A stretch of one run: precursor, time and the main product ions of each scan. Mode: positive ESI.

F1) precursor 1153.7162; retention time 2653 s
791.787:1.00,1101.093:0.81,899.748:0.80,801.604:0.71,1025.407:0.63,894.117:0.53
698.759:0.52,877.594:0.44,577.312:0.44,815.536:0.43,1067.640:0.43,1068.671:0.42
883.869:0.41,889.670:0.40

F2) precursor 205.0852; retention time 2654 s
149.032:1.00,163.134:0.55,147.095:0.34,187.105:0.30,135.103:0.28,162.211:0.17
131.168:0.16,121.102:0.15,145.125:0.15,187.969:0.12,109.133:0.09,176.107:0.08
177.153:0.08,146.189:0.06

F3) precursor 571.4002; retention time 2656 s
553.551:1.00,554.397:0.41,552.507:0.36,371.372:0.34,527.618:0.28,513.580:0.26
515.434:0.23,563.052:0.23,525.861:0.17,511.528:0.10,535.568:0.10,372.334:0.09
441.401:0.09,455.309:0.07

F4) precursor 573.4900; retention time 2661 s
311.299:1.00,339.289:0.37,555.553:0.33,319.304:0.29,337.350:0.26,263.300:0.14
237.233:0.14,245.218:0.14,499.578:0.13,556.448:0.13,217.214:0.10,137.117:0.09
517.573:0.09,513.367:0.09

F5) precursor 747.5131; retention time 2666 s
184.073:1.00,185.076:0.12,463.217:0.05

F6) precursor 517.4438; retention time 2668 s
517.445:1.00,405.320:0.54,363.322:0.35,251.197:0.16,502.421:0.09,445.400:0.06
140.107:0.03,333.275:0.02,331.260:0.02,443.382:0.02

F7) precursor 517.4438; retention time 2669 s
405.405:1.00,363.368:0.15,502.523:0.12,499.509:0.12,445.447:0.06,461.393:0.03
500.480:0.03

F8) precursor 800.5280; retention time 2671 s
782.582:1.00,184.037:0.67,766.861:0.18,741.845:0.17,715.562:0.16,783.686:0.15
659.740:0.12,741.176:0.10,726.621:0.08,740.082:0.08,757.604:0.08,615.736:0.07
534.409:0.07,789.731:0.06

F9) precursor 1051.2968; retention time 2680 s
966.621:1.00,1033.739:0.86,1021.771:0.62,1042.472:0.60,1020.133:0.56,791.568:0.53
721.668:0.46,309.269:0.44,723.347:0.42,1005.926:0.42,988.739:0.38,746.753:0.35
934.526:0.34,904.625:0.33

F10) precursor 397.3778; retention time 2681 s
379.391:1.00,337.328:0.23,284.326:0.19,311.351:0.14,341.393:0.14,380.383:0.13
338.415:0.12,257.309:0.12,271.289:0.10,323.394:0.09,326.354:0.08,267.265:0.07
367.859:0.07,355.327:0.06

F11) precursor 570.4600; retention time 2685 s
369.354:1.00,570.461:0.75,123.116:0.47,368.351:0.46,370.358:0.42,124.120:0.20
312.297:0.08,329.323:0.08,311.294:0.05,395.370:0.05,328.320:0.04

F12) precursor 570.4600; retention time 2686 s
369.431:1.00,370.397:0.22,312.365:0.04,451.529:0.04,329.392:0.03

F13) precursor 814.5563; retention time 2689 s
629.633:1.00,796.665:0.83,740.590:0.26,433.284:0.24,489.416:0.21,778.763:0.20
184.128:0.20,780.811:0.18,755.593:0.11,727.473:0.10,487.352:0.10,461.316:0.08
797.541:0.07,459.288:0.07

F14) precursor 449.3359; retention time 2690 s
431.487:1.00,123.105:0.15,413.501:0.09,391.458:0.09,393.412:0.09,389.478:0.08
432.366:0.05,165.182:0.05,137.098:0.05,307.375:0.05,337.249:0.05,151.129:0.04
417.510:0.04,207.221:0.04

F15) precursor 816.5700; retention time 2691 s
798.703:1.00,631.704:0.77,782.790:0.31,780.719:0.28,799.753:0.18,184.000:0.17
433.260:0.17,490.387:0.10,744.690:0.10,462.384:0.10,434.219:0.10,489.365:0.10
772.744:0.08,630.802:0.08

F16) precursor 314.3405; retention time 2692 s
296.353:1.00,297.298:0.04

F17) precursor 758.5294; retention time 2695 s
573.586:1.00,617.628:0.41,184.033:0.34,740.649:0.13,281.008:0.12,503.167:0.10
699.577:0.10,429.191:0.06,715.685:0.04,644.447:0.04,741.702:0.04

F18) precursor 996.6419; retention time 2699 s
978.752:1.00,492.533:0.57,834.844:0.16,911.722:0.14,816.828:0.13,979.743:0.13
792.747:0.12,510.682:0.12,640.351:0.10,952.620:0.09,882.667:0.09,264.257:0.07
570.590:0.07,802.219:0.06

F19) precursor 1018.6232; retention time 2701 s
856.773:1.00,857.809:0.30

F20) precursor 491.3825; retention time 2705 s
473.495:1.00,431.448:0.19,445.514:0.07,474.344:0.07,433.459:0.07,482.727:0.07
417.498:0.06,459.496:0.05,435.462:0.05,419.468:0.04,461.518:0.04,375.402:0.04
449.537:0.04,415.373:0.03

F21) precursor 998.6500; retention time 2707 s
980.960:1.00,878.588:0.25,493.563:0.18,492.597:0.18,981.896:0.15,977.712:0.14
853.806:0.13,618.293:0.13,859.021:0.12,913.668:0.11,938.891:0.10,922.812:0.09
835.448:0.09,885.717:0.08

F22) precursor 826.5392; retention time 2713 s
808.732:1.00,184.034:0.87,641.648:0.17,767.736:0.11,790.865:0.07,809.760:0.06
792.806:0.06,768.706:0.06,714.662:0.05,739.667:0.04,544.505:0.04,713.530:0.03
184.974:0.03,741.576:0.03

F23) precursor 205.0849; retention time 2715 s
149.005:1.00,163.097:0.39,163.929:0.20,177.089:0.14,188.242:0.13,182.090:0.08
159.190:0.06,133.074:0.05,145.091:0.04,195.073:0.04,123.106:0.03

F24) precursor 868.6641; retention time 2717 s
255.207:1.00,227.178:0.71,851.735:0.06,387.289:0.03,359.272:0.03

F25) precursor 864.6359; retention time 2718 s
255.246:1.00,227.198:0.69,847.725:0.26,805.638:0.05,846.891:0.05,487.336:0.04
515.417:0.03

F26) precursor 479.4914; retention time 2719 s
140.079:1.00,461.425:0.45,405.466:0.16,462.425:0.08,423.351:0.06,419.456:0.04
434.460:0.04,443.501:0.03

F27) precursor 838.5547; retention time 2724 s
779.504:1.00,653.702:0.67,820.688:0.65,708.586:0.33,821.680:0.28,694.604:0.26
761.668:0.23,655.438:0.22,751.677:0.19,795.518:0.12,804.734:0.12,740.643:0.12
780.458:0.11,255.255:0.10

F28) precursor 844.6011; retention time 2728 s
826.706:1.00,481.299:0.90,482.290:0.89,484.272:0.63,483.286:0.53,659.677:0.44
810.718:0.32,227.218:0.13,730.679:0.09,690.623:0.08,385.373:0.08,808.747:0.07
827.486:0.06,661.388:0.06

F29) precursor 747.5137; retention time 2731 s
184.073:1.00,564.466:0.32,185.076:0.12,563.462:0.05,688.461:0.05

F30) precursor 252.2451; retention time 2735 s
180.213:1.00,138.168:0.30,153.191:0.27,140.173:0.20,195.211:0.10,155.170:0.05
113.119:0.03

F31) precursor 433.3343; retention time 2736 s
195.125:1.00,289.166:0.80,275.138:0.69,415.362:0.47,127.110:0.42,141.102:0.41
177.068:0.21,149.075:0.19,311.187:0.19,307.258:0.17,293.214:0.15,239.246:0.15
321.049:0.14,99.057:0.08

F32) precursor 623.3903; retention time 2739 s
455.196:1.00,511.259:0.62,399.134:0.41,343.071:0.06,567.321:0.04

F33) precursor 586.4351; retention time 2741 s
569.484:1.00,568.539:0.81,320.142:0.50,530.550:0.20,526.437:0.18,551.478:0.15
528.592:0.14,474.460:0.14,514.791:0.13,341.362:0.13,510.573:0.11,475.993:0.11
570.160:0.10,248.216:0.10

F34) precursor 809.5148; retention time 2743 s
724.583:1.00,750.766:0.73,791.743:0.55,184.107:0.35,800.689:0.32,283.286:0.30
668.775:0.29,255.219:0.26,227.190:0.17,311.311:0.16,624.651:0.16,481.367:0.16
779.024:0.13,682.187:0.13

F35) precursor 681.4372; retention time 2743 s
184.073:1.00,227.199:0.18,340.320:0.13,363.169:0.09,307.111:0.06,140.143:0.06
341.321:0.06,185.077:0.06,253.216:0.05,228.205:0.05,451.783:0.05,309.274:0.05
419.233:0.04,193.187:0.04

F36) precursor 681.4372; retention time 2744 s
663.624:1.00,424.462:0.70,569.506:0.69,184.019:0.62,662.828:0.54,423.337:0.52
625.419:0.50,623.686:0.47,664.514:0.32,341.205:0.31,624.535:0.28,363.281:0.25
227.191:0.21,419.189:0.17

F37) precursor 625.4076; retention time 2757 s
607.531:1.00,533.457:0.43,517.470:0.42,515.448:0.34,251.119:0.13,411.403:0.09
341.214:0.08,503.504:0.08,569.440:0.06,387.270:0.06,606.849:0.05,201.056:0.04

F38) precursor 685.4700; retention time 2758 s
430.145:1.00,626.551:0.77,429.113:0.61,667.647:0.34,356.066:0.15,625.755:0.14
668.566:0.12,522.661:0.12,341.158:0.12,627.603:0.12,544.525:0.11,355.092:0.11
342.072:0.11,523.597:0.10

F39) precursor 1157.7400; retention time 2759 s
227.200:1.00,283.262:0.97,284.265:0.35,228.203:0.30,255.231:0.07,256.235:0.04

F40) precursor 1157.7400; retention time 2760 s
283.282:1.00,284.294:0.57,1140.997:0.30,1139.698:0.06,415.372:0.05,255.261:0.04
328.336:0.03,531.471:0.03,914.840:0.03

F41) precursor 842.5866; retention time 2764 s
824.698:1.00,808.746:0.38,657.751:0.25,806.787:0.19,648.621:0.07,184.032:0.05
825.641:0.04,487.325:0.03,461.307:0.03,769.561:0.03

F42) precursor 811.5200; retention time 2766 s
793.851:1.00,501.450:0.92,447.412:0.91,184.045:0.73,473.385:0.70,483.365:0.55
752.793:0.45,794.758:0.41,726.762:0.40,475.356:0.25,751.826:0.22,455.281:0.20
499.308:0.16,644.475:0.16

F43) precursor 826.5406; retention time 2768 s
808.626:1.00,184.015:0.65,685.678:0.18,725.739:0.17,792.807:0.12,810.231:0.11
809.467:0.10,527.408:0.09,599.609:0.09,626.730:0.09,727.103:0.08,565.678:0.08
783.805:0.08,714.686:0.08

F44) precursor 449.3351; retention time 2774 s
431.471:1.00,391.457:0.18,123.138:0.14,413.478:0.11,151.160:0.09,109.066:0.08
165.213:0.07,393.368:0.06,137.108:0.06,309.325:0.05,430.512:0.05,389.384:0.05
365.441:0.04,179.229:0.04

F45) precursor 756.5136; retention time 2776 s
184.073:1.00,207.997:0.43,120.966:0.15,549.486:0.09,95.085:0.05,146.981:0.04
109.101:0.03,615.488:0.03

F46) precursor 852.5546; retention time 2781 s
286.953:1.00,834.674:0.59,793.617:0.29,765.590:0.21,794.846:0.15,835.667:0.14
818.819:0.14,667.683:0.14,792.618:0.12,817.838:0.12,508.373:0.11,255.309:0.11
711.882:0.10,778.892:0.10

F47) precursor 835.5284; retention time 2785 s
817.758:1.00,750.678:0.84,575.605:0.66,776.709:0.59,748.603:0.58,481.294:0.41
499.339:0.31,473.269:0.30,553.333:0.29,761.678:0.27,479.409:0.25,497.416:0.25
763.711:0.17,650.768:0.17

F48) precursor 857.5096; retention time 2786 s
282.989:1.00,597.565:0.55,575.563:0.43,615.573:0.07

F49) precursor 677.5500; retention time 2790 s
184.073:1.00,185.076:0.27,186.077:0.12

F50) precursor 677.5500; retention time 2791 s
184.018:1.00,185.000:0.31,659.639:0.13,186.024:0.12,658.688:0.03

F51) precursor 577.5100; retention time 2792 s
266.210:1.00,265.250:0.89,237.188:0.79,238.175:0.75,502.534:0.55,322.268:0.52
321.287:0.42,135.051:0.23,559.592:0.23,247.197:0.21,149.090:0.19,248.190:0.18
219.164:0.17,294.251:0.16

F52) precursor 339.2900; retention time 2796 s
265.245:1.00,321.301:0.72,247.227:0.53,95.037:0.27,149.079:0.22,135.067:0.21
81.037:0.19,109.069:0.19,294.315:0.18,121.029:0.16,303.300:0.16,83.096:0.13
111.092:0.11,163.186:0.11

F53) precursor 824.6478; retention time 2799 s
255.219:1.00,227.194:0.73,807.714:0.04,806.759:0.03

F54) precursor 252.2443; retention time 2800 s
180.181:1.00,138.121:0.29,153.113:0.28,140.121:0.19,195.164:0.11,155.126:0.05
113.083:0.04

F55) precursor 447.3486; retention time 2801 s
307.187:1.00,141.068:0.73,289.082:0.61,85.111:0.27,429.447:0.26,431.013:0.16
99.098:0.15,166.958:0.07,148.968:0.06,83.094:0.04,389.435:0.03

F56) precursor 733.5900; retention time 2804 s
184.020:1.00,592.662:0.31,548.642:0.30,715.715:0.30,675.683:0.14,184.990:0.14
716.641:0.13,309.372:0.12,593.646:0.11,547.545:0.11,642.667:0.10,600.542:0.10
691.152:0.09,549.461:0.09

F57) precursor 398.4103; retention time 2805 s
381.410:1.00,299.257:0.57,363.418:0.19,338.406:0.14,199.137:0.09,356.422:0.07
341.381:0.07,390.422:0.06,324.404:0.05,137.177:0.05,370.396:0.05,246.146:0.05
345.426:0.04,382.079:0.04

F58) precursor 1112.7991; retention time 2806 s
283.262:1.00,227.200:0.91,255.231:0.26

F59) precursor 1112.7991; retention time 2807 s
283.206:1.00,1096.016:0.18,255.201:0.16,227.172:0.16,1095.344:0.05

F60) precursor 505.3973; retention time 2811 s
487.452:1.00,449.310:0.32,448.393:0.11,497.147:0.10,445.470:0.07,459.499:0.07
473.509:0.07,475.577:0.05,431.450:0.05,365.396:0.05,417.097:0.04,121.050:0.04
446.441:0.04,299.338:0.04

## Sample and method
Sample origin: Homo sapiens
Instrument: LTQ Orbitrap Velos
Material: primary human airway epithelial cells
Method: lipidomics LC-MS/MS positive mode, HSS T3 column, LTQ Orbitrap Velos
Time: 24 h
Treatment: icMERS-CoV infection
Project: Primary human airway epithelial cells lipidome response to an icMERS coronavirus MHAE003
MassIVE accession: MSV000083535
